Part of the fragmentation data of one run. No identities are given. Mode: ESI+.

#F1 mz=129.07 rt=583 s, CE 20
66.04 (41), 68.05 (119), 83.06 (999), 84.07 (73), 86.06 (115), 86.10 (67), 87.06 (53), 90.06 (610), 129.07 (184)

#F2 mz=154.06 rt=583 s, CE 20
88.04 (999)

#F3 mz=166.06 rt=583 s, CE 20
74.03 (999), 102.06 (240), 120.09 (267)

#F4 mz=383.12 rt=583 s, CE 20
203.06 (999), 204.06 (50)

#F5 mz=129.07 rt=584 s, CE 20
68.05 (68), 83.06 (999), 84.07 (51), 86.06 (65), 90.06 (376), 129.07 (187)

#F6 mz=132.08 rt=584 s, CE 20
68.05 (82), 86.06 (142), 86.10 (47), 87.06 (54), 90.06 (999), 132.08 (516)

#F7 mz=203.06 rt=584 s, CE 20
81.07 (283), 85.03 (471), 95.09 (588), 118.07 (194), 119.02 (137), 123.09 (999), 146.06 (210), 151.08 (241), 188.08 (249), 203.06 (153)

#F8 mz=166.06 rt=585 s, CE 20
74.03 (999), 75.03 (154), 97.08 (75), 102.06 (241), 120.09 (120), 149.03 (100)

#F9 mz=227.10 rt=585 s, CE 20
127.04 (999)

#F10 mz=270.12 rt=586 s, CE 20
90.06 (999)

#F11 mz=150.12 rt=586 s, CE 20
88.04 (999)

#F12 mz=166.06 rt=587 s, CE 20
74.03 (999), 74.06 (56), 75.03 (140), 102.06 (212), 149.03 (122), 166.06 (71)

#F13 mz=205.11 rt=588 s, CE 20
79.06 (186), 81.07 (310), 85.03 (575), 95.09 (731), 105.07 (155), 118.07 (163), 123.09 (999), 146.06 (144), 151.08 (329), 169.09 (215)

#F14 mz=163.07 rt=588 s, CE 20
74.03 (999), 75.03 (123), 85.03 (131), 102.06 (287), 102.10 (120), 103.04 (194), 149.03 (78)

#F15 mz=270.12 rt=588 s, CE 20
90.06 (999)

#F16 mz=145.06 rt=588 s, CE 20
69.04 (532), 82.07 (999), 85.03 (900), 100.08 (444), 128.08 (383)

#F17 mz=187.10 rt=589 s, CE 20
84.08 (575), 123.09 (999)

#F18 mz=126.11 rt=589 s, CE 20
83.06 (999), 126.11 (187)

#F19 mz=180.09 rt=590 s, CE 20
69.04 (104), 85.03 (391), 90.06 (999), 91.04 (54), 91.06 (69), 97.03 (76), 136.08 (57)

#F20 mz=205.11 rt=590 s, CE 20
79.06 (153), 81.07 (178), 85.03 (389), 95.09 (438), 105.07 (134), 123.09 (999), 124.09 (114), 151.08 (308), 169.09 (235), 187.10 (106)

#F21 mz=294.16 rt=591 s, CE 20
90.06 (999), 95.09 (67), 116.08 (86), 123.09 (345), 151.08 (248), 169.09 (433), 187.10 (452), 188.11 (56), 205.11 (91), 276.15 (118)

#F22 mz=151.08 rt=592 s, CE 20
90.06 (861), 123.09 (999)

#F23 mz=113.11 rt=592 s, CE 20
70.07 (999), 113.11 (559)

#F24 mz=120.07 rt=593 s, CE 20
72.08 (139), 74.06 (999), 84.05 (122), 102.06 (143)

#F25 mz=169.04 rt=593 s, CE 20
69.01 (91), 70.04 (216), 95.06 (394), 96.02 (216), 98.04 (171), 124.09 (213), 126.03 (187), 141.05 (406), 152.01 (236), 169.04 (999)

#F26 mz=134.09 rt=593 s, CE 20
68.05 (323), 70.07 (999), 71.05 (920), 86.06 (548), 88.08 (421), 90.06 (552), 132.08 (435)

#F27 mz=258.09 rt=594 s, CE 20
90.06 (999), 104.11 (409)

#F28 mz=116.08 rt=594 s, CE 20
70.07 (999), 72.08 (284)

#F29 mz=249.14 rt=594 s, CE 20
107.09 (396), 149.10 (464), 177.10 (999), 195.11 (849)

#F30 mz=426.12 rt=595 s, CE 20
90.06 (999), 313.28 (108), 393.25 (64)

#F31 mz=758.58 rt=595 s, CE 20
184.08 (780), 758.58 (999)

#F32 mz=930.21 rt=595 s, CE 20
90.06 (669), 258.09 (999), 426.12 (795), 594.14 (508)

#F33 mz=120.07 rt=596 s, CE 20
74.06 (999), 84.05 (70), 102.06 (120), 120.07 (43)

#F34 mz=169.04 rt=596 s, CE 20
70.04 (168), 95.06 (999), 96.02 (220), 96.07 (58), 98.04 (137), 124.09 (143), 126.03 (155), 141.05 (290), 152.01 (205), 169.04 (721)

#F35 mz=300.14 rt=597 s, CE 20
74.06 (262), 102.06 (165), 120.07 (999), 121.07 (54)

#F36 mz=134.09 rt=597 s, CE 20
70.07 (999), 71.05 (936), 88.08 (461), 90.06 (226)

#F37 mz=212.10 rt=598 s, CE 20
72.08 (119), 90.10 (172), 123.02 (203), 168.07 (114), 197.10 (99), 212.10 (999)

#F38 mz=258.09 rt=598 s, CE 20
90.06 (283), 127.06 (999), 159.06 (321)

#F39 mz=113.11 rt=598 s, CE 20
70.07 (591), 113.11 (999)

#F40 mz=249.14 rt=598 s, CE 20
107.05 (999), 177.10 (978)

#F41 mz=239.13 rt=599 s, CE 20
74.06 (416), 102.06 (275), 120.07 (999)

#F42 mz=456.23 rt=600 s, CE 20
120.07 (999), 456.23 (581)

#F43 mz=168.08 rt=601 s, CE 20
95.06 (999), 96.07 (71), 124.09 (76), 168.08 (221)

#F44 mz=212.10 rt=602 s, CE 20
72.08 (273), 90.10 (152), 123.02 (158), 168.07 (139), 197.10 (149), 212.10 (999)

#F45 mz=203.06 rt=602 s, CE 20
85.03 (999), 119.02 (370)

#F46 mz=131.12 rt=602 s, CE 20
72.08 (552), 86.10 (999)

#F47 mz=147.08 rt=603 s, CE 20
84.05 (999), 130.05 (292)

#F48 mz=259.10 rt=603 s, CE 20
127.05 (949), 141.04 (437), 142.05 (999), 159.06 (548)

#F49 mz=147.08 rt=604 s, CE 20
84.05 (999), 130.05 (377)

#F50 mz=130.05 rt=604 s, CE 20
72.08 (608), 86.10 (999)

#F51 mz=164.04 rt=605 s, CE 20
95.06 (351), 120.09 (251), 162.12 (999)

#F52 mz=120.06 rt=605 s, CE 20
74.06 (999), 84.05 (86), 102.06 (146)

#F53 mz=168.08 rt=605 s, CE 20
95.06 (999), 96.07 (51), 124.09 (125), 168.08 (210)

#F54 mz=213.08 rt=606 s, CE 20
212.10 (999), 213.08 (368)

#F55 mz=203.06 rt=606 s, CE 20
85.03 (999), 119.02 (797)

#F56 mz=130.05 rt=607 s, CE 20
84.05 (999), 86.10 (188)

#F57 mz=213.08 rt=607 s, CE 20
212.10 (999)

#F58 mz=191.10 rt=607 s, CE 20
109.07 (999)

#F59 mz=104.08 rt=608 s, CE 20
104.11 (999)

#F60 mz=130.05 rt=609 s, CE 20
84.05 (999), 86.10 (110), 130.05 (174)

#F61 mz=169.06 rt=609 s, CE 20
95.06 (999), 96.07 (62), 124.09 (316), 169.04 (50)

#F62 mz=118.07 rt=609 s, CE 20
72.08 (91), 74.06 (999), 84.05 (84), 102.06 (133), 118.09 (209)

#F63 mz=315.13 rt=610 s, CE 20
95.06 (108), 147.08 (84), 151.05 (219), 152.04 (160), 168.08 (559), 169.06 (999)

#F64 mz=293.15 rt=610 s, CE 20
84.05 (175), 101.08 (48), 130.05 (635), 147.08 (999), 148.08 (67), 230.15 (43), 276.15 (140)

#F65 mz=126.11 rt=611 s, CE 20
126.11 (999)

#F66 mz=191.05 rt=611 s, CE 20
81.07 (877), 109.07 (949), 137.06 (999)

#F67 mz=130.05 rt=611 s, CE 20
84.05 (999), 85.05 (43), 130.06 (124)

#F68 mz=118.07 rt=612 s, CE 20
70.07 (122), 72.06 (306), 72.08 (208), 74.06 (999), 76.04 (386), 101.04 (167), 102.06 (184), 118.07 (324), 118.09 (386)

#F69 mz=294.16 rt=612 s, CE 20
86.10 (401), 88.04 (205), 130.05 (388), 147.08 (562), 230.14 (600), 258.14 (399), 276.15 (999), 277.16 (212)

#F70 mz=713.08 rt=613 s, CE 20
336.06 (302), 338.06 (999), 340.05 (777), 342.05 (288), 393.06 (306), 444.06 (333), 446.06 (522), 448.06 (293), 499.06 (478), 501.06 (303)

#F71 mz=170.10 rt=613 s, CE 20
83.06 (74), 95.06 (999), 96.07 (117), 124.09 (272), 168.08 (183)

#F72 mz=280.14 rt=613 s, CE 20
72.09 (319), 130.09 (227), 216.13 (328), 244.12 (247), 262.14 (999)

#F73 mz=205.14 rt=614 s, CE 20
85.03 (999)

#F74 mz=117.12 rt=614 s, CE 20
70.07 (400), 72.06 (999), 73.04 (182), 74.06 (892), 76.04 (426), 101.04 (313), 102.06 (187)

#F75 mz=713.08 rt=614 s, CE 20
177.05 (449), 179.05 (513), 336.06 (355), 338.06 (999), 340.05 (857), 393.06 (426), 444.07 (363), 446.06 (619), 499.07 (515), 501.06 (366)

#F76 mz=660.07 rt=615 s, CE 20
338.06 (999)

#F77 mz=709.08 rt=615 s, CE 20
177.05 (387), 179.05 (214), 336.06 (626), 338.06 (999), 340.05 (393), 391.06 (399), 444.06 (441), 446.06 (320), 497.07 (346), 499.07 (311)

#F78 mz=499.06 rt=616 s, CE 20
497.35 (999)

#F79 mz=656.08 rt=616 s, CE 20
338.06 (999)

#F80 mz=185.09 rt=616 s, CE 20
79.06 (653), 107.05 (999), 121.07 (749)

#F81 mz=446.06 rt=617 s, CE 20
177.05 (635), 179.05 (999)

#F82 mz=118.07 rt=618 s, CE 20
70.07 (247), 72.06 (652), 72.08 (260), 73.04 (198), 74.06 (999), 76.04 (427), 101.04 (265), 102.06 (194), 118.07 (287), 118.09 (140)

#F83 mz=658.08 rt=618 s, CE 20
340.05 (999)

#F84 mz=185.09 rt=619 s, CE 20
79.06 (617), 85.03 (690), 93.07 (654), 121.07 (999)

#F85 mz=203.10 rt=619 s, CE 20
85.03 (999), 107.05 (459), 121.07 (778), 123.09 (459), 139.08 (459)

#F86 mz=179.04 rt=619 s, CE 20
67.06 (477), 71.05 (976), 89.01 (412), 113.06 (999), 123.05 (577)

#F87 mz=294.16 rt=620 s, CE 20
86.10 (259), 88.04 (179), 132.11 (169), 139.08 (166), 167.08 (174), 185.09 (216), 212.13 (166), 230.14 (375), 258.14 (319), 276.15 (999)

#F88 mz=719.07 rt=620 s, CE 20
179.05 (271), 338.06 (355), 340.05 (999), 342.05 (956), 344.05 (337), 395.06 (304), 448.06 (480), 450.06 (367), 501.06 (358), 503.06 (416)

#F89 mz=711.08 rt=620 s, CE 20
177.05 (917), 179.05 (800), 336.06 (423), 338.06 (999), 340.05 (645), 391.06 (485), 444.07 (531), 446.06 (539), 497.07 (454), 499.07 (530)

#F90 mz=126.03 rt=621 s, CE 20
71.06 (999), 108.02 (480), 126.03 (605)

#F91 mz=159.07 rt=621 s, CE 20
67.06 (642), 70.07 (608), 71.05 (952), 113.06 (999)

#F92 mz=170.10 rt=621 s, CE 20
81.05 (80), 83.06 (133), 95.06 (999), 96.07 (172), 97.08 (64), 109.08 (122), 124.09 (901), 125.09 (83), 168.08 (260), 170.10 (143)

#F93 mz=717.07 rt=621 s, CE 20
179.05 (330), 338.06 (546), 340.05 (999), 342.05 (652), 393.06 (354), 395.05 (289), 446.06 (392), 448.06 (491), 501.06 (484), 503.06 (331)

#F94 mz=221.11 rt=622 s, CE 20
84.05 (730), 85.03 (999), 90.06 (314), 93.07 (533), 107.05 (450), 121.07 (822), 139.08 (903), 149.06 (666), 167.08 (494), 185.09 (416)

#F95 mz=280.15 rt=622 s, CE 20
72.08 (394), 84.08 (192), 118.09 (226), 130.09 (166), 203.06 (197), 216.13 (537), 234.14 (120), 244.12 (331), 262.14 (999), 263.14 (145)

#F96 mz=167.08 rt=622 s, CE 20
81.05 (44), 83.06 (44), 95.06 (999), 96.07 (68), 120.09 (112), 124.09 (287)

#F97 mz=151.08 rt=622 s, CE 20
76.04 (999)

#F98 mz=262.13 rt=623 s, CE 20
76.04 (999)

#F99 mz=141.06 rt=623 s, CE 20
67.06 (222), 71.05 (341), 108.02 (236), 113.06 (182), 126.03 (999)

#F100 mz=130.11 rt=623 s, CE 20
68.03 (80), 71.06 (999), 84.05 (59), 85.05 (303), 88.09 (317), 113.09 (164), 130.11 (475)

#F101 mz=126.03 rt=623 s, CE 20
71.06 (841), 108.02 (578), 126.03 (999)

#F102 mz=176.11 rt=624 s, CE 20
67.06 (115), 70.07 (999), 71.05 (250), 95.05 (88), 113.06 (320), 113.08 (502), 116.08 (87), 123.05 (128), 141.06 (144), 159.08 (401)

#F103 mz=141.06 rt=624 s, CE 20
67.06 (253), 71.05 (387), 126.03 (999)

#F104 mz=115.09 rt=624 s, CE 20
70.07 (999)

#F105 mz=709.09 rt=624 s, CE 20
177.05 (379), 179.05 (219), 336.06 (698), 338.06 (999), 340.05 (400), 391.06 (401), 444.06 (490), 446.06 (345), 497.07 (418), 499.07 (393)

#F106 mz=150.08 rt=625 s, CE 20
68.05 (61), 76.04 (999), 84.05 (839), 85.05 (91), 86.06 (50), 87.05 (169), 102.06 (153), 115.04 (143), 130.06 (100)

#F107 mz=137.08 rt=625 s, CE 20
94.07 (229), 137.08 (999)

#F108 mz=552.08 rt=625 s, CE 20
71.04 (378), 177.05 (485), 179.05 (423), 311.56 (320), 312.55 (354), 337.06 (409), 338.06 (825), 339.06 (257), 340.05 (999), 364.56 (359)

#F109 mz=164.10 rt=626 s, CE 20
100.08 (999), 101.06 (864), 120.09 (750)

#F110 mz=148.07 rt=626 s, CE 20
84.05 (999), 85.05 (54), 102.06 (194), 130.05 (141)

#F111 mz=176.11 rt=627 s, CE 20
70.07 (999), 71.05 (65), 71.07 (47), 113.06 (72), 113.08 (520), 114.06 (76), 115.09 (65), 116.07 (72), 159.08 (443)

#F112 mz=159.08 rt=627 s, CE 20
70.07 (999), 71.05 (112), 113.08 (387), 114.06 (93)

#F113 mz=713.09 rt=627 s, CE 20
177.05 (381), 179.05 (400), 338.06 (999), 340.05 (821), 391.06 (361), 393.06 (383), 444.06 (359), 446.06 (549), 499.06 (481), 501.06 (316)

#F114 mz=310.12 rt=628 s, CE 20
84.05 (150), 97.03 (304), 130.05 (205), 148.07 (136), 226.08 (166), 246.10 (189), 274.10 (245), 292.11 (999), 293.11 (175), 310.12 (122)

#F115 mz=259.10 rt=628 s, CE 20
84.05 (999), 102.06 (225), 130.05 (258), 148.07 (262)

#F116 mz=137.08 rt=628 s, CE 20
94.07 (448), 137.08 (999)

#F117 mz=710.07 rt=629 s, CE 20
177.05 (349), 336.06 (507), 338.06 (999), 340.05 (523), 391.06 (354), 393.06 (229), 444.07 (435), 446.06 (367), 497.07 (314), 499.06 (347)

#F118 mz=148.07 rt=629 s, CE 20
84.05 (999), 102.06 (258), 130.06 (120)

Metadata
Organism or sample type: Homo sapiens
MS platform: Bruker Impact II QqTOF
This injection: material: serum; method: HILIC; SeQuant ZIC-pHILIC Column; Bruker Impact II QqTOF; clinical group: compensated NAFLD-related cirrhosis; chromatography: HILIC; SeQuant ZIC-pHILIC Column
Study: Cirrhosis-related metabolomics study
